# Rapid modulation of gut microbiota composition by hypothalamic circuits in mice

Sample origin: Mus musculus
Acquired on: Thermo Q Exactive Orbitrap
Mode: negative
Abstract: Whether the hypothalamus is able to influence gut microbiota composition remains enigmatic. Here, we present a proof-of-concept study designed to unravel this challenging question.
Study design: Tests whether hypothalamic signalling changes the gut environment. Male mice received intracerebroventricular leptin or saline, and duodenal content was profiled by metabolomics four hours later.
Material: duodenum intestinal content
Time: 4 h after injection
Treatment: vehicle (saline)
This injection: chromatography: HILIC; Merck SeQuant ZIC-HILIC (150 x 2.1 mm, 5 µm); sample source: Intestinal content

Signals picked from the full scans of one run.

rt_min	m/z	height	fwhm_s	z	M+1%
11.15	114.0209	4.1e4	22	-	-
11.15	150.0363	3.8e4	25	-	-
11.15	134.0009	3.6e4	25	-	-
11.15	81.9786	3.6e4	19	-	-
11.21	195.0517	4.8e5	29	-	-
11.21	118.0478	3.1e5	19	-	-
11.21	182.9862	2.9e5	22	-	-
11.21	302.1358	2.6e5	9	-	-
11.21	416.2155	2.5e5	19	-	-
11.21	256.0496	2.3e5	9	-	-
11.21	144.0677	2.1e5	29	-	-
11.21	302.0469	1.9e5	13	-	-
11.21	164.0575	1.5e5	19	-	-
11.21	215.1405	1.3e5	19	-	-
11.21	259.0129	9.6e4	16	-	-
11.21	140.0366	8.6e4	76	-	-
11.21	118.0174	7.8e4	19	-	-
11.21	210.0706	6.1e4	16	-	-
11.21	205.0360	5.0e4	25	-	-
11.21	94.0122	4.7e4	19	-	-
11.21	144.0466	4.6e4	76	-	-
11.26	163.0412	4.9e4	16	-	-
11.31	173.0939	3.4e5	16	-	-
11.31	91.0285	2.9e5	13	-	-
11.31	313.2385	6.0e4	108	-	-
11.31	227.1407	4.9e4	32	-	-
11.31	197.0574	3.9e4	25	-	-
11.36	78.9594	7.3e5	13	-	-
11.36	201.1252	3.8e5	48	-	-
11.36	242.0549	3.7e5	16	-	-
11.36	68.9958	2.9e5	22	-	-
11.36	230.1149	1.9e5	22	-	-
11.36	229.1559	1.8e5	48	-	-
11.36	243.1715	9.8e4	38	-	-
11.36	159.0674	7.8e4	25	-	-
11.36	229.0058	7.1e4	29	-	-
11.36	139.0526	7.0e4	38	-	-
11.36	104.0363	5.5e4	22	-	-
11.42	388.1840	2.8e5	19	-	-
11.42	142.0521	2.6e5	16	-	-
11.42	361.1732	2.4e5	16	-	-
11.42	308.0986	1.8e5	13	-	-
11.42	308.1252	6.9e4	19	-	-
11.47	90.9971	1.4e5	61	-	-
11.52	108.0136	6.6e5	10	-	-
11.52	178.9736	3.7e5	16	-	-
11.52	246.9600	1.6e5	25	-	-
11.57	112.9934	3.9e5	16	-	-
11.57	112.9545	3.7e5	13	-	-
11.57	157.0129	3.2e5	26	-	-
11.57	112.9807	3.1e5	29	-	-
11.57	330.9636	2.9e5	16	-	-
11.57	466.9382	2.5e5	16	-	-
11.57	238.9321	2.1e5	22	-	-
11.57	262.9757	2.0e5	19	-	-
11.57	112.9959	1.9e5	19	-	-
11.57	267.0983	1.8e5	13	-	-
11.57	84.9912	1.6e5	22	-	-
11.57	194.9894	1.3e5	16	-	-
11.57	306.9192	1.2e5	19	-	-
11.57	112.9711	1.0e5	16	-	-
11.57	93.0106	7.2e4	32	-	-
11.57	224.9999	7.0e4	19	-	-
11.57	304.2362	5.5e4	71	-	-
11.63	792.8622	8.0e5	16	-	-
11.63	102.9579	6.1e5	22	-	-
11.63	414.0434	3.7e5	16	-	-
11.63	860.8507	3.4e5	16	-	-
11.63	690.8809	3.4e5	16	-	-
11.63	127.0026	2.8e5	25	-	-
11.63	104.9551	2.2e5	16	-	-
11.63	62.2413	1.9e5	19	-	-
11.63	534.9247	1.0e5	19	-	-
11.63	92.0107	9.3e4	16	-	-
11.63	374.9065	8.5e4	22	-	-
11.63	250.9757	7.0e4	22	-	-
11.68	112.9837	8.1e5	19	-	-
11.68	346.0560	5.7e5	54	1	13
11.68	113.0188	3.3e5	19	-	-
11.68	482.0301	1.6e5	19	-	-
11.68	170.9453	1.1e5	22	-	-
11.68	91.0193	9.3e4	68	-	-
11.68	240.9287	8.7e4	16	-	-
11.68	759.3712	8.5e4	13	-	-
11.74	91.0274	4.0e5	19	-	-
11.74	91.0148	1.5e5	29	-	-
11.79	182.9968	8.9e4	45	-	-
11.79	265.9503	6.6e4	19	-	-
11.84	391.0162	3.5e5	13	-	-
11.84	127.0527	1.5e5	10	-	-
11.84	194.1042	3.4e4	16	-	-
11.90	261.0225	6.2e4	13	-	-
11.90	144.0466	4.6e4	109	-	-
11.95	129.9770	5.8e5	19	-	-
11.95	68.9958	2.8e5	26	-	-
11.95	372.1891	2.4e5	10	-	-
11.95	165.0314	2.9e4	39	-	-
12.00	226.0395	5.5e5	16	-	-
12.00	74.0249	4.8e5	26	-	-
12.00	193.0361	2.8e5	29	-	-
